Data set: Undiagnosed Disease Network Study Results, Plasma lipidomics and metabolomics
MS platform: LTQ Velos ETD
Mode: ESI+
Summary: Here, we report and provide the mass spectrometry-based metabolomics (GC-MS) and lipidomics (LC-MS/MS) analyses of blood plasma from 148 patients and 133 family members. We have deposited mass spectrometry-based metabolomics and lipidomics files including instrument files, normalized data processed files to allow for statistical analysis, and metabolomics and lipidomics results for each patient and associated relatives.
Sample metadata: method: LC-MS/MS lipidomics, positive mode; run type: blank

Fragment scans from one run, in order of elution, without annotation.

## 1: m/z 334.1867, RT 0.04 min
mz	abundance
97.069	41
99.113	27
101.127	33
113.053	24
115.144	35
125.040	17
149.062	18
157.149	32
169.182	41
171.155	33
204.185	21
299.246	19
316.151	43
317.129	100

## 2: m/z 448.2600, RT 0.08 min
mz	abundance
97.041	11
99.059	16
113.012	12
115.021	17
123.162	11
141.101	12
157.048	14
169.138	21
318.164	29
371.315	12
385.202	9
413.207	32
430.361	20
431.244	100

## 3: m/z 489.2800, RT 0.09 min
mz	abundance
271.164	11
357.057	11
359.191	22
369.239	14
401.172	29
415.209	12
429.262	16
431.381	12
443.315	12
445.272	14
454.293	16
471.259	100
472.287	76
480.752	95

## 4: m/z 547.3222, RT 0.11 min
mz	abundance
303.185	15
361.154	16
417.181	78
433.230	13
447.307	17
459.308	15
470.253	16
487.413	27
489.348	27
503.318	25
512.361	51
529.277	100
530.237	95
538.639	14

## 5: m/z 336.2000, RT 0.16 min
mz	abundance
99.044	70
101.059	54
108.878	43
115.075	76
131.071	75
138.091	63
164.107	100
169.086	67
180.945	42
204.139	55
222.148	64
229.735	50
318.169	46
318.209	73

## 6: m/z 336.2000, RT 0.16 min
mz	abundance
97.103	15
113.097	11
115.054	9
123.110	10
131.114	10
206.170	9
222.182	12
248.111	11
276.212	18
278.179	12
300.287	10
301.188	8
318.159	100
319.136	52

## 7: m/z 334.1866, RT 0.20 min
mz	abundance
96.990	41
99.097	26
101.101	28
109.144	15
111.069	19
115.149	21
157.155	17
167.136	14
169.102	30
171.114	24
215.185	13
299.152	23
316.298	50
317.264	100

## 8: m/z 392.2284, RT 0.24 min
mz	abundance
97.071	18
99.072	17
113.149	21
115.056	9
123.025	10
149.062	9
157.101	29
262.206	11
329.130	13
341.129	12
356.295	8
357.209	35
374.244	47
375.225	100

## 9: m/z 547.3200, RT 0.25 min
mz	abundance
245.027	10
283.188	11
285.036	11
327.132	13
417.293	53
459.256	15
471.322	13
487.162	29
489.351	18
503.398	13
511.167	13
512.217	33
529.241	100
530.174	60

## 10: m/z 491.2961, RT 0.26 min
mz	abundance
113.076	19
123.126	20
157.085	21
171.220	11
285.173	13
362.202	36
417.271	14
429.330	13
432.308	38
447.293	15
457.235	48
474.356	62
475.329	100
483.306	15

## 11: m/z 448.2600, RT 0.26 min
mz	abundance
99.113	13
111.053	9
113.143	11
115.090	13
123.026	12
141.151	8
157.107	11
169.060	20
318.202	37
371.190	11
412.717	10
413.332	23
430.296	22
431.227	100

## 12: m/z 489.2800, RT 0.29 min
mz	abundance
197.165	10
283.200	11
357.097	12
359.270	22
369.371	10
401.331	11
415.287	10
429.212	17
431.324	14
453.322	11
454.281	16
471.267	92
472.346	87
480.930	100

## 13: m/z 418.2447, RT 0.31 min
mz	abundance
169.211	7
233.188	9
261.262	7
275.187	15
289.121	8
331.143	11
345.150	9
359.182	18
361.258	11
373.269	11
383.333	13
384.252	23
401.264	100
402.214	69

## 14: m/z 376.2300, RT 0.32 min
mz	abundance
99.017	33
109.113	4
111.119	4
113.005	13
115.131	8
123.132	7
157.065	50
169.060	8
171.129	4
246.252	6
299.117	8
301.188	6
341.188	44
359.198	100

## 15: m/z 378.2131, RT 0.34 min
mz	abundance
97.093	49
99.070	68
101.067	35
111.122	30
113.037	45
115.081	59
123.047	26
141.069	47
157.001	57
248.013	26
301.192	28
343.245	36
360.233	60
361.265	100

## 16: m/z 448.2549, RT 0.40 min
mz	abundance
97.108	14
99.020	14
109.068	13
113.029	10
115.107	13
123.105	10
157.060	15
169.098	19
187.048	9
318.177	26
371.303	14
413.285	25
430.314	26
431.189	100

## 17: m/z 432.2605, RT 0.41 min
mz	abundance
127.140	6
275.249	7
320.916	7
323.023	6
345.221	8
371.247	6
373.301	12
375.267	9
387.323	10
389.309	7
397.452	12
398.370	8
415.293	63
416.303	100

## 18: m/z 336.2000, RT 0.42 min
mz	abundance
101.113	7
113.072	13
222.190	14
248.204	7
272.986	5
276.210	10
278.308	10
285.223	10
291.142	5
294.145	8
300.270	9
301.265	8
318.251	100
319.137	34

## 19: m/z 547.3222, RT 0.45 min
mz	abundance
417.254	60
427.215	18
443.339	24
449.158	13
459.248	15
482.783	13
485.318	13
487.306	25
489.317	22
503.250	16
511.418	14
512.320	42
529.243	100
530.182	85

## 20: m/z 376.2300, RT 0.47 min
mz	abundance
97.108	13
99.026	36
113.130	8
115.100	5
123.114	7
157.043	42
169.195	8
299.069	7
301.083	6
313.207	6
331.227	9
341.138	34
358.246	24
359.135	100

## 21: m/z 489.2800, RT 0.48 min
mz	abundance
283.029	16
357.204	14
359.278	17
401.139	17
429.252	17
431.311	11
443.313	11
444.194	10
453.501	10
454.339	20
471.274	100
472.262	74
480.109	9
480.857	71

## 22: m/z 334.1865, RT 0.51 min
mz	abundance
99.099	29
101.110	44
111.141	18
113.124	35
115.118	30
157.147	16
167.077	26
169.026	24
171.157	29
204.042	16
215.059	15
299.166	32
316.262	36
317.186	100

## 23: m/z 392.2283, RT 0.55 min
mz	abundance
97.050	19
99.060	24
109.123	9
113.077	29
115.158	13
127.152	11
149.092	9
157.114	22
169.093	10
329.357	11
332.316	9
357.025	36
374.334	62
375.216	100

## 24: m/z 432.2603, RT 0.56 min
mz	abundance
113.133	6
243.175	5
321.146	6
333.278	6
335.161	9
345.083	8
371.321	7
373.368	8
382.184	6
387.253	8
397.362	10
398.299	8
415.256	59
416.271	100

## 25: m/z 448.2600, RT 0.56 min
mz	abundance
97.042	10
99.054	16
109.041	14
113.029	14
115.107	16
123.103	13
141.101	12
157.104	12
169.064	25
318.196	35
371.108	16
413.184	34
430.295	21
431.157	100

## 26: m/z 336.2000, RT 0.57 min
mz	abundance
99.105	7
101.140	12
115.118	11
123.121	6
222.139	6
269.200	6
276.182	11
278.246	6
285.126	10
290.255	8
300.137	10
301.124	8
318.203	100
319.173	34

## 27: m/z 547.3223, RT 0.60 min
mz	abundance
299.138	11
387.151	11
417.239	46
448.996	12
459.275	19
487.329	14
489.413	23
501.362	15
503.390	14
511.359	11
512.331	46
529.218	100
530.284	85
538.893	11

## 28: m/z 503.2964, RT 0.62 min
mz	abundance
313.137	9
371.281	9
373.247	19
383.133	7
403.261	9
415.305	15
443.185	18
445.256	9
459.067	8
468.347	17
485.230	70
486.282	64
494.587	8
503.302	100

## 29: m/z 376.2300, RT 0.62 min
mz	abundance
97.066	10
99.071	28
111.107	7
113.008	9
123.150	8
125.069	7
157.130	53
169.153	6
171.145	6
299.143	7
313.051	6
341.090	40
358.385	18
359.208	100

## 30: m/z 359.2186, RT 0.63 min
mz	abundance
169.114	9
243.183	11
255.173	12
270.987	11
277.221	9
285.176	10
299.136	10
301.241	12
313.267	18
314.246	13
315.183	12
323.073	12
341.177	100
342.125	62

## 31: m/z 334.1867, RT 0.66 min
mz	abundance
97.114	30
99.126	14
101.097	33
109.082	19
123.140	12
139.145	12
149.132	24
155.138	11
157.129	33
167.167	12
215.216	14
299.217	18
316.316	58
317.154	100

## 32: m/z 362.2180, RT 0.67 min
mz	abundance
97.113	11
99.096	15
101.091	13
111.112	9
113.084	16
115.073	13
123.102	13
156.955	14
215.135	7
232.132	7
327.207	10
344.115	20
345.119	100
362.221	38

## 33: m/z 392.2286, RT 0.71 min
mz	abundance
97.053	13
99.080	25
113.111	18
115.139	11
123.103	12
148.987	9
157.073	18
169.140	11
329.250	10
341.304	9
346.180	9
357.167	29
374.127	50
375.157	100

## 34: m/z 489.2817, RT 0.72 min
mz	abundance
123.131	10
267.186	10
359.250	17
385.168	10
401.284	22
412.284	10
414.265	10
429.223	30
431.285	13
445.017	19
454.247	33
471.303	100
472.331	72
480.836	86

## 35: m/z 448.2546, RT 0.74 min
mz	abundance
97.083	11
99.039	11
109.143	12
113.016	14
115.123	14
123.033	12
141.022	13
157.078	14
169.074	22
318.153	35
371.100	14
413.174	28
430.249	23
431.191	100

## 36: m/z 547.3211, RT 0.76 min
mz	abundance
343.159	8
417.238	24
427.280	7
459.311	15
470.385	8
471.279	8
487.295	18
489.404	12
503.432	8
511.413	11
512.302	10
529.208	60
530.245	43
547.314	100

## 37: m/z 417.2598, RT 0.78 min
mz	abundance
97.062	10
111.146	5
113.123	7
123.102	7
135.119	5
139.124	5
155.159	4
157.153	8
341.219	10
355.265	7
373.275	5
383.213	19
400.236	21
401.221	100

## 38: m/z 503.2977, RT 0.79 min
mz	abundance
123.159	11
371.254	13
373.267	19
383.238	12
415.073	17
429.287	12
443.179	19
445.345	17
457.333	10
459.419	12
467.444	15
468.331	24
485.244	100
486.250	74

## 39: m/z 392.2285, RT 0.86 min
mz	abundance
97.090	15
99.062	20
101.121	10
111.102	14
113.031	26
115.071	14
123.007	9
157.096	21
169.157	10
262.049	10
329.113	11
357.166	44
374.179	58
375.145	100

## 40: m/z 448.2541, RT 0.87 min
mz	abundance
98.959	15
109.082	13
113.024	13
115.012	17
123.135	13
141.081	11
157.015	14
169.091	28
187.070	8
318.203	31
371.236	13
413.232	31
430.326	29
431.232	100

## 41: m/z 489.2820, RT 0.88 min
mz	abundance
259.187	9
271.172	9
283.128	11
359.185	30
385.307	9
401.238	12
429.292	16
431.419	15
443.305	11
445.248	13
454.264	28
471.240	100
472.311	94
480.822	77

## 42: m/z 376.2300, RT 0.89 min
mz	abundance
97.053	14
99.045	33
109.136	5
111.146	6
113.110	8
115.046	7
123.094	5
157.067	48
169.145	5
313.141	8
340.065	6
341.164	37
358.348	22
359.188	100

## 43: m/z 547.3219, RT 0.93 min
mz	abundance
269.176	14
343.288	13
357.268	12
415.224	13
417.224	42
427.282	12
459.398	27
471.269	11
487.255	24
489.338	13
501.372	12
512.350	30
529.375	100
530.321	67

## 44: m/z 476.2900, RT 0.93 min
mz	abundance
113.072	7
157.179	6
169.074	4
346.275	12
399.274	11
401.153	6
416.313	5
431.292	5
441.206	19
457.398	5
458.401	12
459.261	100

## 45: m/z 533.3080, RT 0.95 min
mz	abundance
343.202	19
403.312	42
413.300	16
445.386	16
457.339	16
473.237	41
475.231	32
487.430	15
489.313	15
498.321	33
515.293	100
516.276	99
524.781	92
525.422	14

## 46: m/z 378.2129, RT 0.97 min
mz	abundance
97.108	52
101.140	36
111.058	26
113.093	36
115.127	54
123.163	27
142.135	16
157.137	54
231.095	19
248.069	45
318.270	19
343.148	27
360.323	52
361.234	100

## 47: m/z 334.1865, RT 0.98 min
mz	abundance
97.047	37
99.068	21
101.105	26
111.105	16
113.072	17
115.124	18
123.045	17
157.162	29
167.178	23
169.170	21
171.073	30
299.181	16
316.216	51
317.171	100

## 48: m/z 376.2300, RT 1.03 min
mz	abundance
99.124	37
101.132	5
113.065	6
123.149	5
141.154	6
157.087	44
169.077	11
299.176	8
301.156	4
313.259	6
316.233	4
340.308	5
341.159	27
359.196	100

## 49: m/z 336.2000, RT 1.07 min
mz	abundance
97.106	10
113.084	13
115.097	17
123.143	13
131.104	11
222.198	22
248.313	15
276.279	16
278.315	13
290.165	10
300.234	24
301.190	16
318.171	100
319.196	41

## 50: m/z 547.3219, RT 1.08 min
mz	abundance
341.243	15
373.272	11
417.261	58
427.243	11
431.110	17
447.270	15
459.234	15
470.327	12
487.269	23
489.203	20
501.321	13
512.274	35
529.193	100
530.267	83

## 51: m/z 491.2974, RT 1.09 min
mz	abundance
110.980	16
113.109	19
115.122	12
141.083	11
157.148	26
362.255	69
417.279	13
432.251	40
439.272	14
447.310	16
456.779	18
457.380	36
474.404	85
475.249	100

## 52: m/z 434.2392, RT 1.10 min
mz	abundance
99.022	16
113.088	14
123.051	12
141.047	13
157.118	12
168.920	10
215.088	10
304.203	13
357.105	11
371.259	11
399.233	28
415.304	10
416.325	34
417.184	100

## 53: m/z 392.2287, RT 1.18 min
mz	abundance
97.050	22
99.038	29
111.128	16
113.061	29
115.060	15
123.107	14
149.074	11
157.148	35
169.146	11
262.225	11
357.175	44
374.263	66
375.149	100
392.224	75

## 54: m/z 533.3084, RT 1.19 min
mz	abundance
403.181	34
413.254	17
445.314	15
459.156	13
471.364	14
473.247	33
475.258	18
487.214	14
498.317	34
515.236	100
516.212	71
521.712	16
524.785	61
525.412	20

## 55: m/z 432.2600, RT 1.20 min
mz	abundance
99.058	5
111.049	5
113.088	5
157.170	5
355.247	4
369.072	4
381.304	4
387.188	4
397.238	16
414.444	9
415.221	100

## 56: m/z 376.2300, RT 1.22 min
mz	abundance
97.031	11
99.016	30
101.007	7
111.033	8
113.033	8
115.058	6
123.063	5
140.970	6
157.036	47
299.174	6
301.093	5
341.156	35
358.182	26
359.170	100

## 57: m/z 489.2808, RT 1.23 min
mz	abundance
283.118	11
329.236	10
359.153	14
369.208	18
413.332	10
429.293	10
431.222	16
443.348	10
445.111	12
454.350	19
471.237	100
472.244	100
480.753	81
481.413	15

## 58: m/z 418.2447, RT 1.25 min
mz	abundance
123.118	9
275.215	8
303.205	8
345.224	9
356.267	7
358.690	10
359.329	21
361.253	12
373.394	9
375.330	11
383.321	11
384.230	19
401.205	100
402.163	58

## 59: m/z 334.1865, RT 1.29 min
mz	abundance
97.111	26
101.084	29
111.080	16
113.086	27
115.136	21
123.131	14
149.087	19
157.174	18
167.128	14
169.141	17
271.226	11
299.169	27
316.374	40
317.157	100

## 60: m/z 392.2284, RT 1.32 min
mz	abundance
99.028	23
113.050	23
115.108	16
123.125	7
127.037	8
141.105	8
157.038	22
262.059	7
329.232	8
332.267	9
341.217	9
357.079	34
374.212	40
375.138	100

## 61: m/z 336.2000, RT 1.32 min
mz	abundance
95.048	43
97.065	87
99.044	67
101.059	56
115.076	63
123.080	52
141.093	47
164.107	80
171.955	40
176.029	42
243.179	47
318.208	100
318.244	48

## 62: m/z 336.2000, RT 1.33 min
mz	abundance
97.121	9
99.029	6
101.105	5
123.117	9
157.136	9
163.129	5
206.155	6
222.183	13
276.208	9
290.238	8
300.164	9
301.093	13
318.269	100
319.258	44

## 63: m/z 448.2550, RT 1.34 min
mz	abundance
97.047	13
99.033	16
111.142	10
113.043	14
115.076	18
123.071	15
141.133	11
157.040	14
169.068	22
204.171	11
318.218	32
413.123	34
430.368	29
431.229	100

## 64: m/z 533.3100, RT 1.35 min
mz	abundance
343.189	22
345.216	16
403.327	50
445.325	22
459.346	15
471.359	15
473.209	39
475.289	32
497.280	15
498.323	34
515.397	100
516.239	90
522.000	14
524.805	81

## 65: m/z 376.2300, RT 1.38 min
mz	abundance
97.061	13
99.026	29
111.114	7
113.102	8
115.068	9
123.069	6
141.124	6
157.031	55
169.155	6
299.257	6
341.084	36
358.305	22
359.190	100
376.227	24

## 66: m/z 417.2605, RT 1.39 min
mz	abundance
97.039	8
99.107	7
111.085	5
113.138	6
115.038	6
123.081	6
157.082	9
169.136	6
341.128	16
358.210	5
373.268	5
383.158	24
400.233	17
401.190	100

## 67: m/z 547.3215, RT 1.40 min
mz	abundance
327.191	10
374.235	11
417.255	48
427.216	11
459.204	16
470.293	11
487.297	26
489.375	15
501.441	11
503.321	14
511.259	22
512.310	30
529.240	100
530.242	72

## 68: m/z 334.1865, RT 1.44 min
mz	abundance
97.102	27
99.075	24
109.076	13
113.114	13
115.062	20
139.021	13
141.039	11
149.130	11
157.142	11
169.155	17
171.091	30
299.174	12
316.153	39
317.110	100

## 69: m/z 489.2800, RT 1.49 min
mz	abundance
123.131	10
283.157	12
359.187	26
401.375	17
415.280	12
426.292	11
429.279	17
431.322	15
444.130	10
445.170	13
454.358	23
471.200	100
472.258	78
480.799	91

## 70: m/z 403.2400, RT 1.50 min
mz	abundance
255.222	21
271.239	11
283.285	17
315.292	12
325.276	10
326.228	11
329.169	30
340.280	12
343.236	15
345.234	17
357.296	10
368.264	13
385.214	100
386.200	78

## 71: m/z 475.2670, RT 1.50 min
mz	abundance
113.065	7
123.037	7
157.155	7
346.303	13
399.223	9
425.279	5
431.357	4
441.227	21
457.419	5
458.272	12
459.267	100

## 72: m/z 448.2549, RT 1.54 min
mz	abundance
97.064	13
99.052	13
101.084	10
113.000	11
115.102	18
123.046	13
157.128	13
169.074	23
187.139	10
318.165	30
371.100	14
413.092	34
430.333	23
431.194	100

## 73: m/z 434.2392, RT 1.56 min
mz	abundance
97.116	12
99.011	18
111.129	7
113.115	11
123.122	13
141.023	12
157.035	11
169.160	11
229.153	7
304.175	13
371.244	10
399.247	26
416.261	23
417.198	100

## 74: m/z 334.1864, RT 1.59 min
mz	abundance
97.093	45
99.022	20
109.025	23
113.078	28
115.034	32
123.070	19
149.079	28
157.132	32
167.150	24
169.092	39
171.112	42
299.175	34
316.179	66
317.135	100

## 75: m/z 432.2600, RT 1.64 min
mz	abundance
99.078	5
171.109	4
302.231	6
355.163	6
381.357	4
397.214	12
414.368	10
415.252	100
432.261	7

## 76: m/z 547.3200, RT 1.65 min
mz	abundance
269.277	9
401.311	8
415.296	9
417.292	30
459.276	8
485.371	8
487.156	11
489.365	9
503.028	12
511.363	10
512.305	21
529.358	61
530.305	41
547.327	100

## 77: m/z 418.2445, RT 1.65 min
mz	abundance
99.055	13
213.270	7
275.161	9
289.250	7
305.224	8
331.330	9
359.262	24
361.232	23
373.292	12
375.251	8
383.190	11
384.191	14
401.285	100
402.288	70

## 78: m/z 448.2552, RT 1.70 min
mz	abundance
99.052	14
113.087	15
115.042	13
123.106	15
141.021	12
157.048	11
169.048	18
203.999	11
318.174	34
371.185	19
413.232	27
430.202	33
431.198	100
448.249	27

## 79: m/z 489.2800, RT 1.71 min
mz	abundance
255.117	9
303.292	7
357.275	7
359.258	23
369.272	16
401.218	17
429.264	25
431.314	11
443.358	12
454.262	21
471.271	100
472.281	67
480.821	77
483.110	10

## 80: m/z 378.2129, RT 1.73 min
mz	abundance
101.112	16
111.066	24
113.101	32
115.083	43
123.051	23
141.052	37
157.132	42
248.197	28
318.227	20
333.254	20
343.368	22
360.391	30
361.291	56
378.212	100

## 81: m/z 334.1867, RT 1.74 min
mz	abundance
97.114	23
99.112	18
113.120	18
123.142	19
149.122	17
155.124	8
157.167	25
167.181	24
169.015	28
271.165	8
274.204	9
299.209	13
316.272	37
317.148	100

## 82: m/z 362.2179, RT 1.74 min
mz	abundance
97.071	9
99.034	16
101.124	8
111.018	13
113.099	17
115.128	10
123.040	11
141.128	7
156.971	12
232.120	10
285.198	8
327.198	8
344.220	19
345.150	100

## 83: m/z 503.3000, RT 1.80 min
mz	abundance
255.246	11
313.247	11
371.279	12
373.274	27
387.183	12
415.271	17
429.184	10
443.309	21
445.397	17
467.379	14
468.362	31
485.253	97
486.370	100
494.855	12

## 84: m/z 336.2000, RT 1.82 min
mz	abundance
97.109	11
113.084	7
115.026	18
123.156	12
131.116	10
156.995	9
204.208	8
222.087	12
248.204	8
276.244	7
300.237	12
301.180	9
318.245	100
319.149	49

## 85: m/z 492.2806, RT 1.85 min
mz	abundance
113.037	23
115.024	11
123.112	21
141.084	12
157.077	17
248.102	17
362.283	53
415.333	11
432.306	19
441.277	11
457.193	43
473.256	10
474.233	44
475.214	100

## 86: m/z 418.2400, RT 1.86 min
mz	abundance
99.054	11
113.058	6
123.067	6
139.159	5
157.174	6
181.200	5
341.181	17
355.410	4
358.198	6
373.196	13
383.335	16
400.411	19
401.207	100

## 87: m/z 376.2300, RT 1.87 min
mz	abundance
99.019	32
111.023	6
113.102	11
115.093	9
123.094	6
125.077	5
141.093	5
157.053	48
169.108	9
299.224	5
313.122	5
341.207	29
358.342	23
359.185	100

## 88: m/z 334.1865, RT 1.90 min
mz	abundance
113.014	20
115.156	40
140.976	13
149.006	39
155.145	14
157.179	20
167.105	21
169.084	26
171.082	29
215.010	11
257.201	11
299.213	26
316.147	65
317.202	100

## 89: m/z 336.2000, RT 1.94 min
mz	abundance
97.065	100
97.943	31
99.044	40
111.079	42
123.080	52
145.113	34
164.110	34
169.833	32
222.149	49
248.212	39
262.215	34
276.149	34
318.210	80
318.242	79

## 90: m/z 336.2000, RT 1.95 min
mz	abundance
101.118	7
111.049	11
113.130	8
115.140	11
123.124	9
131.135	13
136.983	11
169.077	7
222.216	14
248.173	9
290.174	10
301.172	15
318.236	100
319.240	53

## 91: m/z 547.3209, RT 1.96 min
mz	abundance
357.186	12
417.325	48
427.260	12
449.100	12
459.330	20
485.390	12
487.226	23
489.158	17
503.323	16
511.389	15
512.266	23
529.225	100
530.181	73
538.852	13
